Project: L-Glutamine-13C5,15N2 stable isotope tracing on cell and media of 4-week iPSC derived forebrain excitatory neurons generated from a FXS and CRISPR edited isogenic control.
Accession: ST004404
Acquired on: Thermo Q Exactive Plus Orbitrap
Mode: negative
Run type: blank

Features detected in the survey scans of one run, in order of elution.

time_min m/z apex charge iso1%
15.73 233.104 1.8e5 - -
15.73 260.115 1.8e5 - -
15.73 280.095 1.7e5 - -
15.73 223.083 1.7e5 - -
15.73 153.041 1.7e5 - -
15.73 227.094 1.7e5 - -
15.73 169.061 1.7e5 - -
15.73 238.084 1.6e5 - -
15.73 261.111 1.6e5 - -
15.73 236.079 1.6e5 - -
15.73 252.089 1.6e5 - -
15.73 275.090 1.6e5 - -
15.73 249.089 1.6e5 - -
15.73 301.106 1.5e5 - -
15.73 226.110 1.5e5 - -
15.73 265.085 1.5e5 - -
15.73 250.094 1.5e5 - -
15.73 248.115 1.4e5 - -
15.73 247.095 1.4e5 - -
15.73 224.068 1.2e5 - -
15.73 295.095 1.2e5 - -
15.73 225.078 1.2e5 - -
15.73 286.106 1.2e5 - -
15.73 271.132 1.1e5 - -
15.73 232.120 1.1e5 - -
15.73 284.091 1.1e5 - -
15.73 254.116 1.1e5 - -
15.73 231.052 1.1e5 - -
15.73 321.122 1.1e5 - -
15.73 287.090 1.1e5 - -
15.73 241.121 1.1e5 - -
15.73 254.080 1.1e5 - -
15.73 245.105 1.1e5 - -
15.73 263.105 1.1e5 - -
15.73 291.111 1.0e5 - -
15.78 170.996 1.1e5 - -
15.78 154.086 1.0e5 - -
15.80 103.039 1.6e5 - -
15.80 102.055 1.4e5 - -
15.80 131.090 1.3e5 - -
15.80 173.957 1.1e5 - -
15.80 93.000 8.6e4 - -
15.82 133.065 1.2e5 - -
15.82 117.055 1.1e5 - -
15.82 233.079 7.9e4 - -
15.87 214.109 1.2e5 - -
15.87 156.942 1.1e5 - -
15.87 354.879 6.2e4 - -
15.90 176.071 1.0e5 - -
15.90 254.919 7.2e4 - -
15.90 231.063 6.2e4 - -
15.90 251.079 6.2e4 - -
15.92 99.044 1.2e5 - -
15.92 146.024 1.0e5 - -
15.92 222.063 7.5e4 - -
15.94 131.043 1.5e5 - -
15.94 150.049 1.3e5 - -
15.94 114.933 1.1e5 - -
15.94 233.079 1.1e5 - -
15.94 268.084 1.1e5 - -
15.94 287.090 1.1e5 - -
15.94 211.062 1.1e5 - -
15.94 275.090 1.0e5 - -
15.94 231.052 9.0e4 - -
15.94 229.092 9.0e4 - -
15.94 254.116 8.4e4 - -
15.94 245.068 8.1e4 - -
15.97 121.028 5.0e5 - -
15.97 164.071 1.3e5 - -
15.99 222.915 6.2e4 - -
16.02 127.014 2.8e5 - -
16.02 195.088 1.7e5 - -
16.02 256.095 1.6e5 - -
16.02 250.094 1.1e5 - -
16.02 324.122 1.1e5 - -
16.02 245.104 1.0e5 - -
16.02 263.105 9.8e4 - -
16.02 283.131 9.4e4 - -
16.02 229.092 8.9e4 - -
16.02 256.084 2.2e5 - -
16.02 245.079 1.8e5 - -
16.02 269.080 1.5e5 - -
16.02 245.068 1.2e5 - -
16.02 234.063 1.2e5 - -
16.02 287.127 1.1e5 - -
16.02 243.064 1.1e5 - -
16.02 246.063 1.0e5 - -
16.02 287.090 1.0e5 - -
16.02 254.069 9.8e4 - -
16.04 156.056 4.7e5 - -
16.04 219.088 4.6e5 - -
16.04 147.055 4.4e5 - -
16.04 97.003 4.3e5 - -
16.04 186.067 3.1e5 - -
16.04 221.068 2.7e5 - -
16.04 121.003 2.7e5 - -
16.04 93.044 2.7e5 - -
16.04 153.066 2.5e5 - -
16.04 141.020 2.4e5 - -
16.04 147.019 2.1e5 - -
16.04 201.041 2.1e5 - -
16.04 190.081 2.0e5 - -
16.04 134.054 2.0e5 - -
16.04 282.111 1.9e5 - -
16.04 192.088 1.9e5 - -
16.04 181.051 1.8e5 - -
16.04 145.015 1.7e5 - -
16.04 163.025 1.7e5 - -
16.04 195.067 1.7e5 - -
16.04 179.045 1.5e5 - -
16.04 254.080 1.5e5 - -
16.04 169.061 1.5e5 - -
16.04 148.070 1.4e5 - -
16.04 179.093 1.3e5 - -
16.04 274.095 1.3e5 - -
16.04 235.074 1.3e5 - -
16.04 289.106 1.2e5 - -
16.04 247.084 1.2e5 - -
16.04 303.121 1.1e5 - -
16.04 241.120 1.1e5 - -
16.04 239.078 1.0e5 - -
16.04 160.087 9.9e4 - -
16.04 300.122 9.4e4 - -
16.04 275.090 9.1e4 - -
16.04 241.073 8.8e4 - -
16.04 251.069 8.4e4 - -
16.04 278.116 8.4e4 - -
16.04 231.052 8.4e4 - -
16.04 228.205 7.9e4 - -
16.06 217.073 6.0e5 - -
16.06 226.073 5.0e5 - -
16.06 115.014 4.9e5 - -
16.06 143.035 4.8e5 - -
16.06 230.068 4.8e5 1 3
16.06 240.089 4.0e5 1 4
16.06 253.084 3.6e5 - -
16.06 242.105 3.3e5 1 4
16.06 258.100 3.2e5 - -
16.06 92.032 3.1e5 - -
16.06 234.099 3.1e5 - -
16.06 269.116 3.0e5 1 5
16.06 188.046 3.0e5 - -
16.06 95.060 2.9e5 - -
16.06 231.088 2.8e5 - -
16.06 72.992 2.8e5 - -
16.06 242.068 2.6e5 - -
16.06 227.068 2.6e5 - -
16.06 168.077 2.6e5 - -
16.06 239.105 2.6e5 1 5
16.06 143.045 2.6e5 - -
16.06 175.025 2.5e5 - -
16.06 223.074 2.5e5 - -
16.06 204.052 2.5e5 - -
16.06 257.116 2.5e5 - -
16.06 149.082 2.5e5 - -
16.06 149.071 2.5e5 - -
16.06 132.031 2.4e5 - -
16.06 229.073 2.4e5 - -
16.06 100.998 2.4e5 - -
16.06 227.105 2.4e5 - -
16.06 137.071 2.2e5 - -
16.06 257.079 2.2e5 - -
16.06 165.030 2.1e5 - -
16.06 171.030 2.1e5 - -
16.06 231.100 2.1e5 - -
16.06 85.003 1.9e5 - -
16.06 148.014 1.9e5 - -
16.06 280.095 1.9e5 - -
16.06 235.083 1.9e5 - -
16.06 268.095 1.8e5 - -
16.06 198.041 1.8e5 - -
16.06 251.105 1.8e5 - -
16.06 270.111 1.7e5 - -
16.06 108.027 1.7e5 - -
16.06 227.093 1.7e5 - -
16.06 224.058 1.7e5 1 9
16.06 185.057 1.7e5 - -
16.06 286.106 1.6e5 - -
16.06 298.106 1.6e5 - -
16.06 131.024 1.6e5 - -
16.06 102.018 1.5e5 - -
16.06 248.115 1.5e5 - -
16.06 223.083 1.5e5 - -
16.06 252.089 1.5e5 - -
16.06 176.093 1.5e5 - -
16.06 265.085 1.5e5 - -
16.06 243.089 1.5e5 1 17
16.06 151.014 1.4e5 - -
16.06 272.116 1.4e5 - -
16.06 99.055 1.4e5 - -
16.06 112.014 1.4e5 - -
16.06 129.045 1.4e5 - -
16.06 125.054 1.3e5 - -
16.06 236.079 1.3e5 - -
16.06 240.100 1.3e5 - -
16.06 276.110 1.3e5 - -
16.06 225.078 1.3e5 - -
16.06 249.089 1.3e5 - -
16.06 266.116 1.3e5 - -
16.06 99.007 1.2e5 - -
